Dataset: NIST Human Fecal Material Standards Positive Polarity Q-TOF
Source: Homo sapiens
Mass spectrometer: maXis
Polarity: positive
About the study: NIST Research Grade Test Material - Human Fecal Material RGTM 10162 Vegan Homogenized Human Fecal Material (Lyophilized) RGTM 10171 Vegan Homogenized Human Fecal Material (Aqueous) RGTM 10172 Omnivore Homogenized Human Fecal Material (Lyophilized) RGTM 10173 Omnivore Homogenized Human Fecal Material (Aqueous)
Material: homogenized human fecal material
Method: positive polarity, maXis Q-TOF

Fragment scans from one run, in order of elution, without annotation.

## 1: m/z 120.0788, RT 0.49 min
(103.053 1.00); (91.053 0.53); (105.044 0.35); (77.037 0.25); (118.063 0.16); (104.056 0.14); (120.078 0.11); (102.045 0.10); (106.048 0.05); (92.055 0.05); (81.030 0.04); (65.038 0.04); (93.066 0.04)

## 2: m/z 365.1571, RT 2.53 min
(363.163 1.00); (305.156 0.42); (365.161 0.20); (306.161 0.06); (129.099 0.06); (120.043 0.05); (120.078 0.05); (86.095 0.05); (110.070 0.04); (84.080 0.04); (136.074 0.03); (157.131 0.02); (182.080 0.02); (168.060 0.02); (143.081 0.02); (247.108 0.01); (116.068 0.01); (115.084 0.01); (159.089 0.01); (249.122 0.01); (70.063 0.01); (123.042 0.01)

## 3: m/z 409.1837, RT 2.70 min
(407.189 1.00); (409.185 0.45); (349.183 0.31); (350.186 0.05); (136.073 0.04); (120.079 0.04); (129.100 0.03); (86.096 0.02); (361.222 0.02); (84.079 0.02); (110.070 0.01)

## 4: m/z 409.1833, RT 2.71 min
(407.189 1.00); (409.184 0.46); (349.183 0.34); (350.185 0.05); (129.100 0.04); (120.079 0.04); (136.074 0.03); (86.096 0.03); (110.070 0.02); (84.080 0.02); (351.186 0.01); (288.119 0.01); (130.085 0.01); (102.053 0.01); (132.079 0.01); (116.070 0.01); (180.100 0.01); (391.188 0.01)

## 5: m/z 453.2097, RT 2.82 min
(451.215 1.00); (453.210 0.60); (393.209 0.25); (394.212 0.04); (129.100 0.03); (120.079 0.03); (86.094 0.02); (136.074 0.02); (110.069 0.01); (84.079 0.01); (215.136 0.01)

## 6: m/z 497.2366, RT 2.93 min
(497.237 1.00); (495.242 0.68); (437.235 0.11); (136.074 0.03); (129.101 0.03); (438.239 0.03); (120.079 0.02); (86.096 0.02); (173.127 0.02); (110.069 0.01); (257.088 0.01); (201.122 0.01); (452.273 0.01); (156.076 0.01); (229.152 0.01); (267.117 0.01); (159.087 0.01); (229.119 0.01); (221.126 0.01); (130.084 0.01)

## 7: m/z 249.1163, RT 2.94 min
(150.126 1.00); (207.054 0.37); (233.067 0.29); (145.015 0.28); (161.064 0.23); (189.041 0.20); (163.027 0.17); (227.104 0.15); (151.131 0.15); (100.989 0.13); (186.090 0.13); (120.080 0.13); (249.117 0.12); (139.050 0.12); (181.038 0.11); (205.088 0.10); (93.055 0.09); (101.058 0.08); (148.056 0.07); (119.001 0.07); (126.042 0.07); (131.048 0.06)

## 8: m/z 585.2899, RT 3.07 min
(585.290 1.00); (583.295 0.34); (525.288 0.02); (86.096 0.01); (129.101 0.01); (120.080 0.01); (136.075 0.01); (215.136 0.01); (180.101 0.01); (187.106 0.01); (342.130 0.01); (526.292 0.01); (110.070 0.01); (201.124 0.01); (200.138 0.01); (228.133 0.01); (70.064 0.01); (130.082 0.01); (130.067 0.01); (199.179 0.01); (245.182 0.01)

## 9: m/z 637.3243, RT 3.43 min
(344.172 1.00); (343.164 0.41); (637.324 0.36); (345.175 0.22); (469.256 0.18); (512.239 0.12); (470.261 0.07); (513.242 0.04); (468.250 0.02); (346.179 0.02); (180.100 0.02); (271.142 0.02); (471.265 0.01)

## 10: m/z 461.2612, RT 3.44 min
(180.100 1.00); (181.104 0.16); (157.059 0.11); (89.058 0.08); (120.078 0.07); (156.075 0.06); (126.089 0.06); (130.084 0.06); (150.057 0.06); (305.184 0.05); (133.084 0.05); (110.069 0.05); (86.095 0.05); (458.293 0.04); (147.112 0.04); (166.084 0.04); (139.048 0.04); (459.289 0.04); (177.110 0.03); (84.078 0.03); (138.089 0.03); (416.280 0.03)

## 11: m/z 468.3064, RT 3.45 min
(156.075 1.00); (110.069 0.64); (345.180 0.57); (468.308 0.51); (344.173 0.48); (466.291 0.34); (180.100 0.25); (285.158 0.11); (343.163 0.11); (166.084 0.10); (346.185 0.10); (157.078 0.09); (355.265 0.08); (133.084 0.06); (111.072 0.06); (420.283 0.06); (95.059 0.05); (120.079 0.05); (422.305 0.04); (402.272 0.04); (448.277 0.04); (86.094 0.04)

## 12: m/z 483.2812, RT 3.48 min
(361.186 1.00); (359.197 0.90); (481.262 0.58); (196.107 0.39); (345.144 0.33); (180.101 0.30); (156.074 0.27); (349.141 0.23); (168.063 0.21); (138.089 0.17); (360.199 0.16); (110.069 0.14); (362.190 0.13); (182.083 0.13); (126.089 0.11); (289.120 0.10); (178.096 0.10); (438.299 0.09); (120.078 0.06); (466.288 0.06); (89.058 0.05); (346.149 0.05)

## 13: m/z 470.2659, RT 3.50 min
(345.181 1.00); (470.265 0.57); (346.184 0.24); (156.075 0.19); (344.172 0.12); (110.069 0.10); (166.085 0.09); (468.308 0.09); (126.089 0.06); (180.101 0.06); (285.160 0.05); (347.186 0.03); (83.084 0.03); (303.170 0.02); (272.150 0.02); (194.079 0.02); (271.144 0.02); (178.084 0.02); (327.171 0.01); (157.077 0.01); (181.102 0.01); (286.164 0.01)

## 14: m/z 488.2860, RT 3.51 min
(196.106 1.00); (178.096 0.22); (488.287 0.20); (197.110 0.12); (361.186 0.11); (474.358 0.10); (180.100 0.07); (110.069 0.06); (184.106 0.05); (486.273 0.04); (168.100 0.04); (345.147 0.04); (362.190 0.03); (120.079 0.02); (179.098 0.02); (349.139 0.02); (485.302 0.02); (360.146 0.02); (168.064 0.02); (86.094 0.02); (233.164 0.01); (160.087 0.01)

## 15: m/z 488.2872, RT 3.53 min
(196.107 1.00); (178.096 0.26); (488.288 0.23); (361.187 0.20); (474.357 0.15); (197.109 0.13); (360.144 0.12); (345.144 0.12); (180.100 0.10); (184.106 0.06); (486.276 0.06); (120.079 0.06); (110.069 0.05); (361.148 0.05); (362.188 0.05); (349.142 0.05); (126.090 0.04); (86.095 0.03); (138.088 0.03); (168.100 0.03); (168.064 0.03); (346.146 0.03)

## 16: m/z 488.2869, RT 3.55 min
(196.107 1.00); (474.358 0.70); (178.096 0.24); (488.287 0.23); (180.100 0.14); (197.109 0.13); (345.144 0.12); (361.187 0.11); (360.146 0.09); (475.363 0.09); (486.275 0.05); (184.106 0.05); (110.069 0.05); (120.079 0.05); (128.068 0.05); (485.294 0.04); (168.100 0.04); (86.095 0.04); (361.148 0.03); (349.137 0.03); (346.149 0.03); (126.089 0.03)

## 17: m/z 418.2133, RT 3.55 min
(294.136 1.00); (295.140 0.33); (180.100 0.15); (416.319 0.11); (249.137 0.08); (234.150 0.06); (126.088 0.05); (296.145 0.05); (235.122 0.04); (418.214 0.04); (234.114 0.04); (120.077 0.03); (130.063 0.03); (206.117 0.03); (136.076 0.03); (359.231 0.03); (250.136 0.03); (108.077 0.03); (273.119 0.03); (174.052 0.03); (181.104 0.02); (107.050 0.02)

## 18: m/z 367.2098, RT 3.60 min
(367.208 1.00); (365.194 0.09); (365.243 0.07); (120.078 0.06); (126.089 0.05); (197.128 0.05); (180.100 0.05); (201.125 0.05); (159.116 0.05); (348.216 0.05); (349.193 0.04); (273.154 0.04); (303.205 0.04); (136.075 0.04); (110.067 0.04); (308.122 0.04); (350.235 0.04); (181.103 0.04); (267.178 0.04); (177.135 0.04); (182.115 0.04); (194.114 0.04)

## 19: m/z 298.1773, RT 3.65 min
(285.158 1.00); (166.084 0.81); (83.084 0.66); (126.090 0.44); (211.122 0.43); (213.136 0.34); (271.143 0.32); (212.129 0.28); (178.086 0.27); (272.150 0.27); (286.162 0.23); (180.100 0.22); (152.071 0.18); (124.074 0.18); (225.135 0.16); (226.147 0.13); (164.070 0.12); (198.114 0.11); (269.128 0.11); (270.138 0.10); (229.109 0.10); (134.094 0.10)

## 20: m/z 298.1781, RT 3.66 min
(285.158 1.00); (166.085 0.54); (126.089 0.41); (180.099 0.32); (213.136 0.32); (83.085 0.26); (152.068 0.25); (211.120 0.24); (271.145 0.21); (212.129 0.21); (272.151 0.20); (286.162 0.20); (178.085 0.20); (225.138 0.20); (273.154 0.15); (124.074 0.15); (134.095 0.13); (284.149 0.11); (120.078 0.10); (197.106 0.10); (226.144 0.09); (167.089 0.09)

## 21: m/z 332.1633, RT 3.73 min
(232.110 1.00); (332.164 0.62); (233.114 0.13); (292.225 0.09); (274.220 0.05); (120.080 0.05); (245.127 0.04); (302.159 0.04); (243.147 0.04); (257.165 0.03); (260.157 0.03); (246.129 0.03); (301.157 0.03); (159.114 0.02); (176.104 0.02); (164.105 0.02); (109.100 0.02); (285.146 0.02); (234.117 0.02); (272.199 0.02); (81.069 0.02); (206.117 0.02)

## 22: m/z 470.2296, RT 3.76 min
(345.144 1.00); (180.100 0.24); (346.149 0.22); (157.059 0.09); (347.152 0.05); (468.308 0.04); (111.053 0.04); (168.100 0.03); (327.134 0.03); (467.281 0.03); (303.168 0.02); (468.272 0.02); (126.089 0.02); (156.077 0.02); (450.296 0.02); (317.152 0.02); (467.245 0.02); (181.103 0.02); (422.304 0.01); (110.069 0.01); (166.051 0.01); (285.125 0.01)

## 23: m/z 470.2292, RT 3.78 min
(345.145 1.00); (346.148 0.24); (180.100 0.12); (157.060 0.07); (468.306 0.03); (347.154 0.03); (111.053 0.02); (168.100 0.02); (317.151 0.02); (467.275 0.02); (327.132 0.02); (309.121 0.02); (138.054 0.01); (126.089 0.01); (285.125 0.01); (138.089 0.01); (133.099 0.01); (422.301 0.01); (181.101 0.01); (376.302 0.01); (300.143 0.01); (284.126 0.01)

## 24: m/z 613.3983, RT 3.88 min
(182.116 1.00); (307.201 0.88); (180.100 0.69); (247.179 0.24); (308.204 0.19); (181.103 0.16); (183.119 0.12); (303.170 0.12); (304.173 0.10); (329.183 0.09); (164.104 0.07); (126.090 0.06); (305.184 0.06); (122.095 0.05); (248.182 0.04); (168.100 0.04); (319.164 0.04); (289.189 0.04); (330.186 0.03); (611.340 0.03); (309.204 0.03); (485.251 0.03)

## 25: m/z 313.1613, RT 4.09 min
(313.161 1.00); (182.151 0.15); (121.063 0.12); (114.126 0.11); (121.099 0.10); (142.158 0.07); (143.083 0.07); (147.118 0.07); (133.099 0.07); (79.052 0.07); (107.050 0.06); (109.100 0.06); (149.129 0.06); (119.081 0.06); (105.066 0.06); (123.078 0.05); (123.114 0.05); (147.080 0.05); (135.115 0.04); (197.127 0.04); (212.201 0.04); (294.241 0.04)

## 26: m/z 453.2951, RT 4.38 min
(453.296 1.00); (157.059 0.23); (111.054 0.14); (435.287 0.06); (407.293 0.05); (436.291 0.03); (158.061 0.03); (451.271 0.03); (133.101 0.03); (180.099 0.02); (159.115 0.02); (341.246 0.02); (171.117 0.02); (239.181 0.02); (157.099 0.02); (327.134 0.02); (173.131 0.02); (323.238 0.02); (121.102 0.02); (139.047 0.02); (145.099 0.02); (397.303 0.02)

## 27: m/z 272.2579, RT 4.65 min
(272.258 1.00); (201.052 0.48); (104.068 0.41); (135.041 0.40); (115.052 0.23); (143.047 0.21); (171.039 0.08); (256.261 0.05); (202.056 0.05); (147.112 0.05)

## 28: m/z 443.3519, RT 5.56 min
(443.353 1.00); (189.162 0.41); (159.115 0.31); (165.089 0.30); (425.345 0.28); (149.093 0.25); (147.113 0.24); (249.186 0.22); (201.163 0.21); (95.084 0.20); (161.130 0.19); (203.176 0.19); (133.098 0.17); (109.100 0.17); (303.231 0.17); (155.009 0.16); (163.147 0.16); (175.149 0.16); (177.162 0.16); (135.115 0.15); (121.099 0.14); (231.173 0.14)

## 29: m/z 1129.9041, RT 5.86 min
(359.295 1.00); (360.298 0.24); (341.284 0.12); (323.273 0.04); (361.302 0.04); (223.168 0.03); (263.200 0.03); (342.287 0.03); (195.137 0.03); (163.146 0.03); (245.226 0.03); (149.130 0.02); (177.162 0.02); (169.120 0.02); (249.185 0.02); (191.177 0.02); (209.153 0.02); (237.184 0.02); (699.570 0.02); (181.120 0.02); (357.275 0.01); (137.130 0.01)

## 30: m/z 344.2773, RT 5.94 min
(135.042 1.00); (95.085 0.12); (136.046 0.11); (149.059 0.10); (69.070 0.09); (135.115 0.09); (154.120 0.09); (86.094 0.09); (149.131 0.08); (112.075 0.08); (161.060 0.06); (222.183 0.06); (105.030 0.06); (163.075 0.06); (79.051 0.05); (252.271 0.05); (178.170 0.05)
